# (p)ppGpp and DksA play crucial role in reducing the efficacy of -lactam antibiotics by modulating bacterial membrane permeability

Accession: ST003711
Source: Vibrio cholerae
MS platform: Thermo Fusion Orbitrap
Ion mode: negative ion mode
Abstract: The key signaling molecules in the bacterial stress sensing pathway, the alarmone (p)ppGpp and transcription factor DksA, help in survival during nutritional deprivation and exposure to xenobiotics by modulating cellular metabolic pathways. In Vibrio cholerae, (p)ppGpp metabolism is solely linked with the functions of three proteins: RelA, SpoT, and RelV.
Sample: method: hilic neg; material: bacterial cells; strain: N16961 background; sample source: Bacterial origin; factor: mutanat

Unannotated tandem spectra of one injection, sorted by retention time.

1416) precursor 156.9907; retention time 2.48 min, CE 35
[59.0135,1000]

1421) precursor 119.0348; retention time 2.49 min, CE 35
[59.0135,1000]

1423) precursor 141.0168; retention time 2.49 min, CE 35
[59.0135,1000]

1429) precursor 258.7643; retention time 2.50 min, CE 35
[72.0262,47]
[108.9016,1000]
[110.8986,820]
[120.0333,49]
[199.1696,61]
[221.8421,60]
[227.8287,52]

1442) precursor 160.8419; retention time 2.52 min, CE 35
[55.8937,64]
[59.0134,156]
[71.0133,205]
[93.0127,75]
[97.0723,65]
[99.0083,138]
[103.8962,67]
[160.8416,1000]

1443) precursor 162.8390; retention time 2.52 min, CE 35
[50.9542,30]
[61.9878,44]
[89.0240,1000]
[93.0703,27]
[113.8405,27]
[162.8386,348]

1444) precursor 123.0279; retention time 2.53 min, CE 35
[66.1533,915]
[67.7120,1000]
[77.9094,954]
[82.4980,923]
[85.2939,983]
[87.3587,928]
[88.3386,865]
[117.3258,984]

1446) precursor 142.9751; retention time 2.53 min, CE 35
[59.0135,1000]

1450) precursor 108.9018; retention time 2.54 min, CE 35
[53.6292,420]
[55.5208,491]
[62.3015,460]
[75.0027,493]
[77.2185,401]
[91.5928,433]
[97.3032,498]
[98.4915,402]
[102.0724,514]
[108.9016,1000]

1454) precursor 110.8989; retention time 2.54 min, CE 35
[51.2248,880]
[51.9483,753]
[53.2079,882]
[70.9083,889]
[106.6718,1000]

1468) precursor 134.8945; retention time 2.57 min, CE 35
[65.0142,240]
[66.0094,90]
[92.0250,1000]
[99.9253,104]
[107.0358,40]
[133.0148,27]
[134.8942,267]

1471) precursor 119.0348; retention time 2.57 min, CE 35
[59.0135,1000]

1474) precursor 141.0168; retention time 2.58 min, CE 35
[59.0135,1000]

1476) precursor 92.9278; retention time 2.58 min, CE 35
[50.4263,420]
[50.9082,439]
[50.9951,407]
[62.8685,553]
[65.0140,1000]
[66.2439,564]
[88.4868,490]
[88.5781,455]

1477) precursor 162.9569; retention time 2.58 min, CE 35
[57.0455,27]
[61.9879,56]
[89.0240,1000]

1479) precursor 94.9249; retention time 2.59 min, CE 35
[51.8047,841]
[65.1054,1000]
[68.7435,973]
[77.6012,909]
[92.1772,881]

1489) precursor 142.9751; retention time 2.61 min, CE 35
[59.0135,1000]

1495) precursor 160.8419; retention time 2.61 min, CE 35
[50.9866,91]
[59.0135,257]
[68.9272,91]
[71.0134,119]
[74.0978,87]
[87.0084,185]
[99.0081,105]
[104.0703,91]
[160.8414,1000]

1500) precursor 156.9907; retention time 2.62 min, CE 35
[59.0135,1000]

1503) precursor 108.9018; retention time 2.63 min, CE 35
[65.1701,621]
[69.2803,752]
[108.9013,1000]

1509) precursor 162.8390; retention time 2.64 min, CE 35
[56.8916,66]
[61.9879,72]
[62.0345,64]
[82.9454,70]
[89.0241,1000]
[91.0292,70]
[91.0324,64]
[98.8565,68]
[144.8975,64]
[162.8387,569]

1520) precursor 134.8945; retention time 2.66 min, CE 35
[65.0142,239]
[66.0094,90]
[92.0251,1000]
[99.9254,81]
[133.0151,25]
[134.8942,188]

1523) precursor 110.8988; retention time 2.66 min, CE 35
[52.1352,705]
[52.6510,691]
[65.7606,757]
[83.9684,1000]
[98.2799,754]
[103.8099,788]

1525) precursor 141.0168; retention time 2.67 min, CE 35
[59.0135,1000]

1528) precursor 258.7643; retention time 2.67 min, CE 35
[108.9015,1000]
[110.8985,810]
[122.8860,84]
[199.1700,89]
[221.8425,101]

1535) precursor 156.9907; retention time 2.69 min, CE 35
[59.0135,1000]

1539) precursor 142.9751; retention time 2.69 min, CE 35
[59.0135,1000]

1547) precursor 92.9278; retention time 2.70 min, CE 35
[50.9222,836]
[59.0135,936]
[64.0063,1000]
[65.0140,979]

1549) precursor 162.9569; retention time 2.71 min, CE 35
[59.9289,201]
[61.9879,263]
[66.0610,164]
[89.0241,1000]
[149.9735,199]
[149.9877,272]
[149.9949,262]
[150.0026,306]
[150.0095,220]

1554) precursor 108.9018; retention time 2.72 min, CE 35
[50.8356,669]
[52.8060,630]
[72.5893,773]
[78.9007,621]
[108.9011,1000]

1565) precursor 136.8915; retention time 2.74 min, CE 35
[61.9880,158]
[77.9251,118]
[93.0283,262]
[93.0341,406]
[93.0453,145]
[99.9252,418]
[136.8914,1000]

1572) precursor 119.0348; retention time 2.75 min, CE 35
[59.0135,1000]

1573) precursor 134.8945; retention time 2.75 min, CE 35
[65.0142,244]
[66.0094,96]
[92.0251,1000]
[99.9254,144]
[106.0280,23]
[107.0357,33]
[134.8942,319]

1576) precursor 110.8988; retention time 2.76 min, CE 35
[50.7975,870]
[63.7205,1000]
[65.0957,890]
[70.6171,997]
[72.3305,799]
[75.8079,976]
[77.2710,982]
[94.7668,832]
[97.7812,964]
[103.1927,877]

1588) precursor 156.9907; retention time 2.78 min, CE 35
[59.0135,1000]

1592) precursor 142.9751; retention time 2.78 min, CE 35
[59.0135,1000]

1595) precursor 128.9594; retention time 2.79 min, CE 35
[52.4059,906]
[66.3600,939]
[74.9381,1000]
[79.8349,893]
[92.6485,913]
[105.2312,952]
[124.6224,925]
[126.6332,898]

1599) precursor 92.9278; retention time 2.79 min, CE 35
[51.6522,418]
[52.0955,460]
[54.7747,538]
[55.0711,414]
[57.5561,441]
[59.0134,1000]
[65.0141,634]
[71.5171,490]
[75.7301,450]
[85.5234,452]

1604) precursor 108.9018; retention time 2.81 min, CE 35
[53.5909,1000]
[60.8032,811]
[70.5238,801]
[71.7602,786]
[75.8526,827]
[77.2585,764]
[85.4374,755]

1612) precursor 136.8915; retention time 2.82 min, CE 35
[61.9880,127]
[93.0340,427]
[93.0455,162]
[99.9253,393]
[136.8913,1000]

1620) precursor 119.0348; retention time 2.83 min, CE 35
[59.0135,1000]

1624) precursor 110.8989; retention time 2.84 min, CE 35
[50.4339,884]
[58.8262,931]
[65.7831,849]
[74.8457,1000]
[85.1634,807]
[90.4996,837]
[100.4789,901]

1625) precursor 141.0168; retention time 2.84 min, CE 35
[59.0135,1000]

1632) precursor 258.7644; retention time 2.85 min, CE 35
[64.9741,84]
[71.0702,92]
[83.0726,78]
[108.9015,1000]
[110.8987,707]
[114.9529,91]
[170.1599,79]
[199.1701,125]
[218.9658,91]

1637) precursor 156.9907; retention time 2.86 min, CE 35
[59.0135,1000]

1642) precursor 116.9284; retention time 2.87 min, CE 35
[59.0133,601]
[73.0291,863]
[75.0083,225]
[99.9254,1000]
[116.9281,788]

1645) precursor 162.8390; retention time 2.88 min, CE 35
[54.9310,427]
[61.9878,655]
[68.9105,398]
[162.8385,1000]

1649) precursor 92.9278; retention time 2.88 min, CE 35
[51.2636,505]
[51.7034,401]
[55.0937,434]
[59.0135,605]
[60.2049,426]
[65.0141,1000]
[89.8885,437]

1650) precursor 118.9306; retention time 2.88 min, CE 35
[59.0135,1000]

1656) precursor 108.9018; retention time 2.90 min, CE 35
[51.4365,556]
[51.5439,673]
[56.1687,634]
[56.6911,571]
[58.9340,577]
[63.9215,592]
[71.6900,566]
[85.8469,613]
[108.9015,1000]

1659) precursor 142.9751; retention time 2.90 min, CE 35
[59.0135,1000]

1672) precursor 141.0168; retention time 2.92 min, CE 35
[59.0135,1000]

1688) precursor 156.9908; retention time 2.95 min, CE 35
[59.0135,1000]

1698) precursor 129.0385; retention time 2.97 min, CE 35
[51.8982,197]
[61.1641,214]
[76.2370,187]
[78.6002,181]
[122.1777,211]
[129.0381,1000]

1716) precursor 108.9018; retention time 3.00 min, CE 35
[68.8802,1000]
[83.0726,895]
[93.0544,969]
[97.1000,913]

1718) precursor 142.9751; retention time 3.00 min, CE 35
[59.0135,1000]
[64.9648,27]
[75.8788,24]
[80.9163,26]
[110.9336,39]

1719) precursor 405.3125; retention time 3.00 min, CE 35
[59.0134,875]
[77.9258,218]
[104.8627,242]
[108.9014,527]
[130.1035,239]
[149.9845,215]
[150.0021,301]
[197.8933,221]
[370.2347,1000]

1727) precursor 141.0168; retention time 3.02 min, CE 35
[59.0135,1000]

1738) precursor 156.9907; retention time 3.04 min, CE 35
[59.0135,1000]

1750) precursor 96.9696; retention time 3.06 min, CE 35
[51.1938,161]
[53.0306,151]
[60.1956,141]
[60.9928,1000]
[67.1593,138]
[68.0887,139]
[71.3384,144]
[75.7492,139]
[82.1610,143]
[94.6940,134]

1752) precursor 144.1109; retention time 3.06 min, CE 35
[59.0134,751]
[68.8986,341]
[76.9735,414]
[82.0293,1000]
[139.9823,416]
[144.1111,588]

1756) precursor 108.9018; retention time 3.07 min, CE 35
[50.4372,672]
[61.3341,702]
[62.1728,689]
[71.2998,659]
[74.7366,680]
[75.0398,749]
[79.1730,634]
[90.2937,642]
[91.2051,654]
[108.9014,1000]

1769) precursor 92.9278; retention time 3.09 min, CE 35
[53.1377,478]
[55.2699,500]
[59.0133,1000]
[61.8837,484]
[64.4668,544]
[65.0140,949]

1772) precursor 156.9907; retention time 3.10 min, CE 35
[59.0135,1000]

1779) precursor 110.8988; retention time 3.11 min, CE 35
[67.0298,1000]
[68.0330,68]
[95.0403,46]
[102.0229,40]

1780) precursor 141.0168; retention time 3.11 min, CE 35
[59.0135,1000]

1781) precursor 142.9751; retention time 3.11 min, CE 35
[50.8943,23]
[59.0135,1000]
[110.9332,23]

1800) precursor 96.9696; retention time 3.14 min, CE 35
[55.4385,190]
[60.9928,1000]
[79.2661,169]
[92.3421,185]

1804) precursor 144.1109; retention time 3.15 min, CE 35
[62.9375,584]
[68.8909,607]
[93.9373,546]
[144.1106,1000]

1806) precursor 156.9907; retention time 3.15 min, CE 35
[59.0135,1000]

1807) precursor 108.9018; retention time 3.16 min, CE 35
[51.9201,867]
[60.2220,724]
[74.7761,727]
[76.8813,761]
[84.7302,781]
[89.3674,1000]
[91.5326,736]

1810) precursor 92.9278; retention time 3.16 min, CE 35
[53.7717,858]
[56.9018,793]
[59.0134,777]
[61.5475,758]
[65.0140,1000]
[69.5510,959]
[72.2343,772]
[73.7190,711]
[77.6218,750]
[80.8549,771]

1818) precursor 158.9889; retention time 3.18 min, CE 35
[59.0135,1000]
[60.0167,24]
[61.0176,52]

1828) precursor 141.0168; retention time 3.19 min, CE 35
[59.0135,1000]

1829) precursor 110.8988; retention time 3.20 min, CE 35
[67.0298,1000]
[103.0696,69]
[110.8983,90]

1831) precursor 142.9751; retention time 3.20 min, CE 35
[59.0135,1000]

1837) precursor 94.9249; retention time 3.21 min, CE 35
[53.2384,810]
[53.8762,756]
[54.1832,843]
[54.8524,931]
[57.9618,1000]
[61.7973,848]
[71.9054,933]
[74.5929,905]

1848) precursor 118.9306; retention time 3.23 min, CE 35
[59.0135,1000]

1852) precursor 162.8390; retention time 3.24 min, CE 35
[51.9268,181]
[53.0324,246]
[53.0438,168]
[61.9880,1000]
[89.0240,193]
[118.1136,184]
[127.0171,180]
[162.8386,955]

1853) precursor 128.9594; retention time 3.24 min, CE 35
[52.1895,851]
[63.2526,836]
[63.7671,869]
[67.4420,926]
[77.5985,993]
[90.5850,850]
[96.0107,1000]
[105.0528,953]

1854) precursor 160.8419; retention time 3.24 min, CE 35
[53.9876,194]
[59.0134,587]
[59.0848,211]
[60.0168,227]
[61.9879,313]
[71.0134,245]
[75.0240,242]
[87.0082,433]
[160.8414,1000]

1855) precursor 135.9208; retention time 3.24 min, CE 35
[50.9756,114]
[61.9880,1000]
[72.0717,95]
[73.0181,101]
[99.9250,117]

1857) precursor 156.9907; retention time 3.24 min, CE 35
[59.0135,1000]

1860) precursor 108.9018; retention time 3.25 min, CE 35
[55.0660,1000]
[57.8036,791]
[84.3662,774]
[85.6444,801]
[91.3479,820]
[91.3970,720]

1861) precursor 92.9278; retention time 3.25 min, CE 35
[52.8331,628]
[59.0134,1000]
[59.8581,557]
[62.3409,570]
[63.5085,498]
[65.0140,872]
[66.7130,729]

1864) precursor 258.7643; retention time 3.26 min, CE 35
[56.6742,83]
[63.1974,94]
[74.6781,89]
[75.6850,85]
[82.7129,79]
[86.2406,76]
[108.9015,1000]
[110.8986,854]
[138.8493,84]

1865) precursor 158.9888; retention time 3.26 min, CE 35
[59.0135,1000]
[60.0167,28]
[61.0176,57]

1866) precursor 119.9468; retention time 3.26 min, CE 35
[59.0135,1000]
[60.0168,69]

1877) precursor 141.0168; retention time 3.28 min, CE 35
[59.0135,1000]

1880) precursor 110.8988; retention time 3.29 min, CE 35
[67.0298,1000]
[79.8698,109]
[86.9512,110]
[98.0657,139]

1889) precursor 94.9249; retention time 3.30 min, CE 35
[55.6158,910]
[57.7563,949]
[61.3621,907]
[67.1512,917]
[70.8325,904]
[74.3811,895]
[75.1248,1000]
[75.8204,837]

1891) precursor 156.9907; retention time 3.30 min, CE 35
[59.0135,1000]

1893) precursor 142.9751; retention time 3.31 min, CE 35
[59.0135,1000]

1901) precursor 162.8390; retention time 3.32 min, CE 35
[51.3605,168]
[56.9994,154]
[57.5234,161]
[61.9879,647]
[93.4546,154]
[108.7647,221]
[123.7259,137]
[155.6874,154]
[162.8383,1000]

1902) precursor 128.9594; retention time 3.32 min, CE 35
[50.9349,947]
[55.8176,802]
[56.4507,805]
[57.2294,891]
[60.5876,906]
[77.2111,1000]
[77.4276,873]
[88.8246,867]
[99.7152,952]

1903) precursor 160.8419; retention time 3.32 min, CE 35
[51.9432,207]
[59.0133,637]
[64.8971,175]
[68.9529,176]
[74.0242,663]
[79.0826,188]
[87.0083,231]
[98.0242,288]
[116.9282,203]
[160.8418,1000]

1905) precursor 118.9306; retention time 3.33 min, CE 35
[59.0135,1000]

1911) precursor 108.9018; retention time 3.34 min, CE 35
[50.6941,899]
[51.7208,895]
[51.7554,926]
[53.8835,1000]
[60.8682,901]
[61.4445,932]
[72.6452,990]
[78.0789,912]
[86.1449,926]
[96.4926,945]

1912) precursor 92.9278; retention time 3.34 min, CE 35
[59.0134,1000]
[65.0140,640]
[65.0725,547]

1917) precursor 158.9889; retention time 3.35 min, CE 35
[59.0135,1000]
[60.0167,27]
[61.0176,61]
